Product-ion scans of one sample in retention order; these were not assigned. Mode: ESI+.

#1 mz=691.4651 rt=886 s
[131.0855, 75]
[145.1015, 84]
[173.1528, 48]
[187.1483, 113]
[246.1472, 38]
[255.2072, 376]
[256.2142, 59]
[273.2220, 733]
[274.2239, 99]
[283.2021, 127]
[284.2143, 54]
[299.1938, 63]
[301.2157, 910]
[302.2171, 169]
[317.2125, 44]
[319.2274, 320]
[320.2345, 96]
[573.4282, 40]
[601.4177, 195]
[601.4863, 78]
[602.4373, 66]
[619.4319, 1000]
[619.7098, 52]
[620.4328, 452]
[621.4736, 74]
[637.4428, 402]
[638.4448, 178]
[655.4496, 82]

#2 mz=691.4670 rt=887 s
[127.1118, 51]
[131.0872, 82]
[145.1021, 96]
[199.1445, 71]
[245.1656, 40]
[255.2100, 206]
[256.2189, 63]
[273.2227, 610]
[274.2248, 160]
[283.2088, 112]
[301.2168, 927]
[301.3693, 32]
[302.2195, 159]
[317.2064, 50]
[319.2270, 265]
[320.2235, 106]
[320.2722, 33]
[573.4139, 36]
[601.4308, 143]
[602.4287, 80]
[619.4347, 1000]
[620.4375, 516]
[621.4330, 59]
[637.4462, 411]
[638.4531, 221]
[639.4534, 39]
[655.4562, 67]
[656.4601, 47]

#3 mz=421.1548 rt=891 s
[59.0458, 62]
[107.0827, 133]
[121.1024, 204]
[133.1010, 137]
[135.1171, 281]
[161.1498, 57]
[219.1645, 46]
[239.0516, 49]
[241.0638, 71]
[255.0695, 175]
[256.0758, 56]
[267.0642, 68]
[269.0428, 234]
[270.0485, 57]
[271.0624, 516]
[271.1329, 50]
[272.0540, 98]
[281.0445, 598]
[282.0461, 80]
[295.0572, 629]
[296.0591, 127]
[321.0751, 97]
[333.1204, 57]
[345.2775, 48]
[385.1503, 86]
[403.1544, 1000]
[404.1507, 308]

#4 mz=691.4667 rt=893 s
[127.1133, 47]
[131.0858, 47]
[143.0824, 43]
[145.1006, 80]
[185.1317, 40]
[199.1468, 68]
[245.1566, 37]
[255.2111, 264]
[256.2093, 62]
[273.2207, 569]
[274.2248, 132]
[283.2019, 106]
[284.2094, 44]
[299.2067, 54]
[301.2174, 932]
[302.2216, 167]
[319.2268, 337]
[320.2262, 64]
[601.4147, 96]
[602.4265, 68]
[619.4326, 1000]
[620.4358, 447]
[621.4510, 83]
[637.4438, 507]
[638.4424, 187]
[639.4485, 54]
[655.4517, 67]
[656.4539, 50]

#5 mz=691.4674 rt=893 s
[131.0834, 83]
[145.1030, 83]
[159.1228, 35]
[187.1527, 41]
[199.1438, 44]
[245.1524, 35]
[255.2090, 206]
[256.2173, 77]
[273.2228, 579]
[274.2260, 154]
[283.2076, 102]
[301.2156, 1000]
[302.2198, 220]
[302.2940, 35]
[303.2197, 33]
[317.2115, 45]
[319.2266, 307]
[320.2267, 99]
[573.4189, 50]
[601.4195, 124]
[602.4316, 61]
[619.4352, 969]
[620.4364, 449]
[621.4503, 97]
[637.4448, 549]
[638.4401, 215]
[639.4514, 79]
[655.4614, 90]

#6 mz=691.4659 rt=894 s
[131.0849, 78]
[145.1019, 101]
[187.1563, 47]
[189.0910, 38]
[199.1470, 42]
[255.2112, 262]
[256.2136, 67]
[273.2216, 542]
[274.2295, 107]
[283.2086, 104]
[299.1964, 46]
[301.2162, 1000]
[302.2187, 195]
[303.2212, 67]
[317.2091, 53]
[319.2245, 356]
[320.2278, 72]
[601.4298, 145]
[602.4282, 48]
[619.4338, 812]
[619.6448, 35]
[620.4394, 448]
[621.4402, 88]
[637.4405, 606]
[638.4449, 180]
[639.4666, 49]
[655.4506, 111]
[656.4557, 42]

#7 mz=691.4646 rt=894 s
[131.0849, 34]
[143.0842, 61]
[145.1008, 97]
[159.1152, 44]
[187.1446, 58]
[199.1471, 42]
[255.2103, 247]
[256.2195, 50]
[273.2201, 562]
[274.2224, 102]
[283.2069, 66]
[299.2077, 48]
[301.2167, 1000]
[302.2235, 205]
[303.2167, 48]
[317.2182, 39]
[319.2281, 297]
[320.2234, 80]
[601.4276, 170]
[602.4164, 42]
[619.4318, 968]
[620.4374, 491]
[621.4382, 94]
[637.4430, 463]
[638.4496, 257]
[639.4480, 40]
[655.4523, 75]
[656.4855, 35]

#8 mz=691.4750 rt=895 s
[131.0853, 70]
[143.0817, 42]
[145.1017, 80]
[159.1156, 50]
[187.1433, 49]
[199.1506, 74]
[231.1344, 39]
[255.2092, 246]
[256.2157, 56]
[273.2227, 633]
[274.2278, 115]
[283.2057, 119]
[299.2030, 43]
[301.2162, 1000]
[302.2235, 223]
[303.2233, 39]
[317.2191, 70]
[319.2291, 277]
[320.2248, 50]
[601.4183, 153]
[602.4293, 56]
[619.4364, 928]
[620.4387, 460]
[621.4343, 72]
[637.4446, 541]
[638.4410, 256]
[639.4568, 71]
[655.4504, 112]

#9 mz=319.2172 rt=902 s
[69.0699, 152]
[71.0480, 332]
[79.0525, 118]
[81.0685, 224]
[91.0527, 225]
[105.0694, 1000]
[107.0850, 112]
[109.1011, 224]
[117.0692, 176]
[119.0843, 318]
[121.0995, 121]
[127.1163, 155]
[129.0686, 188]
[131.0875, 598]
[133.1001, 200]
[135.1150, 130]
[143.0848, 556]
[145.1019, 737]
[157.0996, 319]
[158.1083, 111]
[159.1156, 434]
[171.1169, 418]
[185.1329, 194]
[187.1500, 538]
[188.1503, 194]
[199.1517, 338]
[255.2081, 137]
[273.2224, 118]

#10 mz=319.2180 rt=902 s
[69.0684, 164]
[71.0473, 269]
[81.0680, 161]
[91.0534, 304]
[95.0859, 206]
[99.0808, 83]
[105.0697, 1000]
[109.0992, 211]
[119.0829, 113]
[127.1116, 122]
[129.0728, 257]
[131.0844, 596]
[133.1006, 191]
[142.0784, 91]
[143.0866, 639]
[144.0913, 91]
[145.1009, 665]
[146.1092, 123]
[147.0778, 100]
[157.1010, 408]
[159.1158, 266]
[171.1165, 291]
[172.1176, 87]
[185.1335, 167]
[187.1480, 532]
[188.1525, 122]
[199.1495, 282]
[255.2079, 111]

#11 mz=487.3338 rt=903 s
[71.0470, 86]
[71.0825, 54]
[93.0694, 50]
[105.0705, 207]
[107.0844, 103]
[113.1336, 49]
[123.1159, 145]
[127.1126, 77]
[131.0852, 256]
[132.0887, 77]
[133.1010, 1000]
[134.1038, 101]
[135.1137, 52]
[143.0869, 99]
[145.1019, 357]
[151.1106, 139]
[157.1058, 49]
[159.1144, 92]
[171.1154, 152]
[185.1365, 80]
[187.1525, 85]
[199.1485, 121]
[255.2120, 233]
[256.2132, 95]
[273.2184, 314]
[274.2204, 87]
[301.2192, 112]
[302.2094, 53]

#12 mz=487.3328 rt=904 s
[71.0499, 55]
[71.0836, 58]
[81.0690, 58]
[105.0702, 157]
[107.0843, 80]
[109.1040, 114]
[111.1176, 72]
[123.1175, 189]
[127.1061, 134]
[131.0855, 227]
[133.1024, 1000]
[134.1015, 96]
[135.1167, 54]
[143.0886, 65]
[145.1030, 328]
[146.1031, 71]
[151.1112, 207]
[157.1022, 123]
[159.1157, 175]
[171.1231, 114]
[185.1339, 83]
[187.1458, 102]
[199.1478, 123]
[255.2130, 246]
[256.2138, 52]
[273.2173, 281]
[274.2244, 131]
[301.2117, 204]

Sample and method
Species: Eremophila cuneifolia
Instrument: micrOTOF-Q II
Preparation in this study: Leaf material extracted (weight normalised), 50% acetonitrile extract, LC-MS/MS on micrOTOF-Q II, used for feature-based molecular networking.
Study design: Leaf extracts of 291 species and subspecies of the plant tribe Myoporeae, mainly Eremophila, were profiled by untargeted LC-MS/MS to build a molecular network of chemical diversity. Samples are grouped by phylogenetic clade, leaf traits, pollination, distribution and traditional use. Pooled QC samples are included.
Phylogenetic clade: h11
Material: leaf extract
Setting: eremean
Study: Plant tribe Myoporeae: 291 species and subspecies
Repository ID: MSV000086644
